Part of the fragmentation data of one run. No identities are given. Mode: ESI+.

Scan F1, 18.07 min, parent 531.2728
# VS [> 50 %]
389.326 / 390.294 / 513.380
# S [20–50 %]
387.231 / 411.181
# M [5–20 %]
119.065 / 133.021 / 235.141 / 243.083 / 291.230 / 307.118 / 335.244 / 373.194 / 388.240 / 397.198 / 512.365 / 514.385
# W [≤ 5 %]
117.039 / 279.117

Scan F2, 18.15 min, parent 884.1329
# VS [> 50 %]
510.087
# M [5–20 %]
339.971 / 528.063 / 867.057

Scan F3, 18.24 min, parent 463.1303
# VS [> 50 %]
389.205 / 407.228 / 445.288
# S [20–50 %]
417.281 / 420.318 / 427.313 / 431.330 / 435.311 / 444.349 / 446.207
# M [5–20 %]
196.965 / 327.074 / 347.245 / 360.342 / 361.336 / 363.250 / 373.195 / 375.330 / 381.320 / 383.386 / 390.169 / 393.239 / 403.288 / 406.230 / 416.396 / 419.337 / 425.336 / 433.438
# W [≤ 5 %]
333.286 / 351.214 / 372.223 / 379.333 / 421.306 / 453.742

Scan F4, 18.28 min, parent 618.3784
# VS [> 50 %]
601.480
# S [20–50 %]
531.357 / 600.507
# M [5–20 %]
283.158 / 289.150 / 291.187 / 335.344 / 475.227 / 582.533 / 583.449 / 599.679
# W [≤ 5 %]
382.199 / 433.291 / 581.753

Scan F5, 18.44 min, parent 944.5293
# VS [> 50 %]
549.333 / 703.450 / 926.458
# S [20–50 %]
793.460 / 808.827 / 833.491 / 909.692 / 927.654
# M [5–20 %]
239.049 / 335.191 / 367.271 / 586.448 / 596.281 / 638.177 / 639.297 / 666.461 / 676.484 / 727.409 / 755.226 / 759.457 / 811.707 / 829.267 / 855.497 / 860.489 / 870.822 / 874.653 / 881.606 / 883.576 / 884.673 / 886.098 / 888.586 / 898.276 / 900.664 / 901.599 / 908.639 / 914.931

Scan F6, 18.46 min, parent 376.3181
# VS [> 50 %]
358.272
# S [20–50 %]
316.294 / 357.278 / 359.236
# M [5–20 %]
87.088 / 190.134 / 242.272 / 245.291 / 255.286 / 256.308 / 257.261 / 259.203 / 289.249 / 302.177 / 303.229 / 305.223 / 313.336 / 315.309 / 319.319 / 320.223 / 330.354 / 331.293 / 340.405 / 341.264 / 345.307 / 348.315 / 360.115
# W [≤ 5 %]
151.122 / 277.251 / 299.293 / 306.289 / 312.319 / 333.284

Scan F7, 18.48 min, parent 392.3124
# VS [> 50 %]
262.147 / 374.257
# S [20–50 %]
250.135
# M [5–20 %]
221.108 / 233.126 / 236.113 / 261.134 / 375.280
# W [≤ 5 %]
192.077 / 276.140 / 347.257

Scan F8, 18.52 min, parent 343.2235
# VS [> 50 %]
315.202 / 325.242
# S [20–50 %]
119.028 / 167.031 / 287.126 / 307.206
# M [5–20 %]
231.180 / 233.079 / 240.203 / 243.082 / 269.070 / 273.118 / 283.185 / 285.240 / 286.194 / 297.200 / 300.324 / 301.266 / 324.274 / 326.327 / 327.006
# W [≤ 5 %]
120.992 / 145.024 / 223.134 / 259.198 / 265.183 / 282.289 / 299.303 / 311.274

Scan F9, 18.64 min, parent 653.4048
# VS [> 50 %]
597.350 / 635.294 / 636.376
# S [20–50 %]
184.120 / 259.115
# M [5–20 %]
233.148 / 292.330 / 331.328 / 335.196 / 361.247 / 369.411 / 377.329 / 379.203 / 391.187 / 413.315 / 415.297 / 507.341 / 509.480 / 510.400 / 517.174 / 518.535 / 529.412 / 530.555 / 531.595 / 549.166 / 568.238 / 578.751 / 593.447 / 598.376 / 607.396 / 617.461 / 618.598 / 623.587 / 637.185 / 638.796 / 643.974

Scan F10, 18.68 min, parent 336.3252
# VS [> 50 %]
95.086 / 109.101 / 123.117 / 301.289 / 319.299 / 336.321
# S [20–50 %]
97.101 / 111.117 / 114.091 / 121.101 / 133.101 / 135.117 / 137.132 / 147.117 / 161.132
# M [5–20 %]
93.070 / 96.089 / 97.065 / 100.076 / 107.085 / 111.081 / 119.085 / 128.107 / 139.111 / 142.123 / 149.132 / 151.148 / 153.127 / 156.138 / 163.148 / 175.148 / 189.163 / 203.179 / 205.194 / 219.211 / 318.288

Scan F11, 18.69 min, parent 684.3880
# VS [> 50 %]
667.409
# M [5–20 %]
184.077 / 419.218 / 429.119 / 573.347 / 666.559
# W [≤ 5 %]
493.277

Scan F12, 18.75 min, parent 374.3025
# VS [> 50 %]
87.059 / 255.202 / 318.217 / 356.280
# S [20–50 %]
239.219 / 288.272 / 317.208 / 355.372 / 357.298 / 358.074
# M [5–20 %]
160.099 / 254.256 / 272.259 / 282.301 / 300.215 / 303.292 / 304.243 / 312.321 / 314.275 / 327.262 / 328.240 / 330.314 / 332.229 / 338.236 / 339.289 / 346.294 / 365.374
# W [≤ 5 %]
115.158 / 244.261 / 256.125 / 271.309 / 273.312 / 315.306

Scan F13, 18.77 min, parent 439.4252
# VS [> 50 %]
403.284
# S [20–50 %]
315.228
# M [5–20 %]
133.086 / 239.148 / 240.152 / 250.177 / 281.129 / 315.158 / 327.077 / 329.245 / 333.209 / 333.238 / 351.205 / 369.178 / 376.317 / 383.140
# W [≤ 5 %]
134.089 / 203.106 / 339.204 / 365.216 / 383.218 / 421.274

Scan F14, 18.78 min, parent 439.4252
# VS [> 50 %]
403.292 / 422.339
# S [20–50 %]
352.310 / 421.326
# M [5–20 %]
239.134 / 240.129 / 250.150 / 369.158 / 376.308 / 383.204
# W [≤ 5 %]
365.215 / 393.260 / 404.286

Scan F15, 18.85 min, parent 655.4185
# VS [> 50 %]
184.073
# S [20–50 %]
259.169 / 298.310 / 596.917 / 637.978
# M [5–20 %]
185.076 / 219.174 / 324.306 / 333.238 / 519.261 / 543.186 / 580.880 / 595.939 / 599.254
# W [≤ 5 %]
340.304 / 357.147 / 367.198 / 599.358

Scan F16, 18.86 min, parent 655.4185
# VS [> 50 %]
637.448
# S [20–50 %]
599.330 / 638.285
# M [5–20 %]
184.025 / 259.096 / 298.274 / 519.268 / 579.503 / 581.443 / 612.533
# W [≤ 5 %]
600.381

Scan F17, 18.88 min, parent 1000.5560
# VS [> 50 %]
549.320 / 741.388 / 759.399 / 833.489
# S [20–50 %]
965.495
# M [5–20 %]
265.197 / 327.258 / 457.294 / 475.301 / 569.333 / 793.436 / 964.328 / 982.477
# W [≤ 5 %]
325.244

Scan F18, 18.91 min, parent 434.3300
# VS [> 50 %]
333.240 / 434.332
# M [5–20 %]
334.243 / 363.250 / 403.318
# W [≤ 5 %]
263.161 / 364.253 / 415.318

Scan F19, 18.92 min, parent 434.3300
# VS [> 50 %]
333.226 / 363.250
# S [20–50 %]
334.233 / 364.248
# M [5–20 %]
403.315 / 404.317 / 415.323 / 416.319

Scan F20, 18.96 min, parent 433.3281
# VS [> 50 %]
333.205 / 363.221
# S [20–50 %]
403.293 / 415.302

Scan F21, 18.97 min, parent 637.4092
# VS [> 50 %]
259.117
# M [5–20 %]
203.046 / 581.364

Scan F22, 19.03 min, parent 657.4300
# VS [> 50 %]
298.309 / 299.314 / 349.270 / 598.918 / 638.980 / 639.975
# S [20–50 %]
279.191 / 303.231 / 325.309 / 385.179 / 581.882 / 597.925
# M [5–20 %]
133.086 / 135.019 / 179.994 / 184.784 / 307.356 / 477.985 / 582.886 / 620.327

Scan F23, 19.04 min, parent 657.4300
# VS [> 50 %]
639.289
# S [20–50 %]
640.256
# M [5–20 %]
259.164 / 298.260 / 299.366 / 521.225 / 540.402 / 583.369 / 597.714 / 599.451 / 601.348 / 611.470 / 622.445 / 627.422
# W [≤ 5 %]
357.120 / 401.207 / 600.400

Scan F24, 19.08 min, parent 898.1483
# VS [> 50 %]
524.115
# M [5–20 %]
339.979 / 542.116 / 881.024

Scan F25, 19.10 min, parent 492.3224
# VS [> 50 %]
436.241 / 475.304
# S [20–50 %]
456.354 / 474.333
# M [5–20 %]
221.108 / 222.123 / 239.105 / 240.110 / 418.231 / 419.248 / 421.305 / 422.292 / 435.277 / 448.383 / 455.400 / 457.329 / 473.560 / 483.720
# W [≤ 5 %]
193.105 / 339.260 / 351.193 / 385.365 / 417.254 / 475.999

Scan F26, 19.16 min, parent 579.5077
# VS [> 50 %]
226.119 / 244.115 / 336.281
# S [20–50 %]
319.237
# M [5–20 %]
180.112 / 184.007 / 208.106 / 301.226 / 354.314 / 422.153 / 537.347 / 561.443 / 562.426
# W [≤ 5 %]
421.233 / 570.607

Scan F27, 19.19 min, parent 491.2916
# VS [> 50 %]
435.198 / 473.262
# S [20–50 %]
221.088 / 239.085 / 417.185 / 455.301
# M [5–20 %]
183.022 / 193.091 / 421.261 / 447.277
# W [≤ 5 %]
399.190

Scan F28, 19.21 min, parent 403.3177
# VS [> 50 %]
333.247
# S [20–50 %]
251.159
# M [5–20 %]
303.209 / 315.218 / 347.173 / 385.271

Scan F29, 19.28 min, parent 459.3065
# VS [> 50 %]
383.242 / 396.269 / 403.228 / 442.316
# S [20–50 %]
290.181 / 311.165 / 325.186 / 339.218 / 366.286 / 441.327
# M [5–20 %]
264.166 / 288.231 / 292.203 / 298.337 / 308.277 / 340.204 / 353.236 / 413.319 / 423.361
# W [≤ 5 %]
336.274 / 367.341 / 399.262

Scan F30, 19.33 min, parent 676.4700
# VS [> 50 %]
184.073
# S [20–50 %]
119.085
# M [5–20 %]
120.089

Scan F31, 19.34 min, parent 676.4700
# VS [> 50 %]
546.300 / 547.317 / 603.387 / 659.431
# S [20–50 %]
184.024 / 564.364 / 602.494 / 641.430 / 658.443
# M [5–20 %]
529.420 / 545.311 / 563.331 / 585.420 / 601.718 / 676.472

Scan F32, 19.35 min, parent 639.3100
# VS [> 50 %]
582.314
# S [20–50 %]
583.213
# M [5–20 %]
581.429

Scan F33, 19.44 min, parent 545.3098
# VS [> 50 %]
527.300 / 528.390
# S [20–50 %]
489.233
# M [5–20 %]
323.127 / 471.279 / 517.304
# W [≤ 5 %]
235.041 / 253.028 / 291.073 / 433.242 / 485.392 / 510.566

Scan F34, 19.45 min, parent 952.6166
# VS [> 50 %]
894.475 / 934.745 / 935.697
# S [20–50 %]
529.313 / 801.354 / 867.639 / 916.538 / 917.727
# M [5–20 %]
260.168 / 355.327 / 381.300 / 477.347 / 491.721 / 520.417 / 592.532 / 604.265 / 664.414 / 692.630 / 707.596 / 710.680 / 811.601 / 815.642 / 816.411 / 820.398 / 852.752 / 860.748 / 861.606 / 882.109 / 889.661 / 892.493 / 896.719 / 899.664 / 906.546 / 922.846 / 928.957 / 936.778

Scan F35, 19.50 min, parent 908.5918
# VS [> 50 %]
890.596 / 891.544
# S [20–50 %]
272.236 / 823.526 / 873.673
# M [5–20 %]
283.122 / 395.302 / 412.228 / 433.371 / 477.387 / 479.361 / 557.008 / 586.785 / 607.569 / 616.379 / 637.393 / 647.563 / 648.648 / 650.696 / 679.437 / 683.425 / 698.346 / 723.714 / 736.526 / 745.618 / 778.736 / 779.524 / 788.026 / 793.697 / 800.395 / 817.505 / 848.656 / 851.442 / 852.577 / 864.660 / 881.333

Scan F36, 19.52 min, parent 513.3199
# VS [> 50 %]
209.072 / 495.372
# S [20–50 %]
265.153 / 341.168 / 457.308 / 494.375 / 496.355
# M [5–20 %]
135.015 / 173.045 / 191.083 / 221.128 / 241.124 / 263.211 / 369.301 / 415.267 / 421.239 / 439.290 / 467.345 / 469.310 / 477.395
# W [≤ 5 %]
184.040 / 247.135 / 288.245 / 504.164

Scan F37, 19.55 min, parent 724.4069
# VS [> 50 %]
364.236
# S [20–50 %]
361.309 / 706.676
# M [5–20 %]
583.570 / 600.584 / 681.514 / 689.545 / 694.374 / 707.502
# W [≤ 5 %]
453.402 / 626.612 / 637.460 / 665.515 / 668.535 / 675.568 / 678.461 / 686.567 / 690.547 / 697.917

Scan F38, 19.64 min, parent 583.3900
# VS [> 50 %]
219.174
# S [20–50 %]
527.186
# M [5–20 %]
163.112 / 337.024 / 338.027 / 339.028 / 394.089 / 395.091 / 471.123 / 526.184 / 527.300
# W [≤ 5 %]
470.121

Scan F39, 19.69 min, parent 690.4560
# VS [> 50 %]
561.304 / 617.305
# M [5–20 %]
505.263 / 543.339 / 599.483 / 631.420 / 655.508 / 672.451 / 673.505 / 681.633

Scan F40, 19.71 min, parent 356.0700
# VS [> 50 %]
285.009 / 286.010 / 356.070
# M [5–20 %]
91.057 / 266.999 / 268.978 / 269.978
# W [≤ 5 %]
267.999

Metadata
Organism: Homo sapiens
Acquired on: LTQ Orbitrap Velos
Preparation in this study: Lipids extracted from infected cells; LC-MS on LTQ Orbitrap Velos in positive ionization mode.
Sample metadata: strain: 2B4; time: 12 h post-infection; method: lipidomics, positive ionization, LTQ Orbitrap Velos; treatment: mock infection; material: cells; dose: MOI 5
Project: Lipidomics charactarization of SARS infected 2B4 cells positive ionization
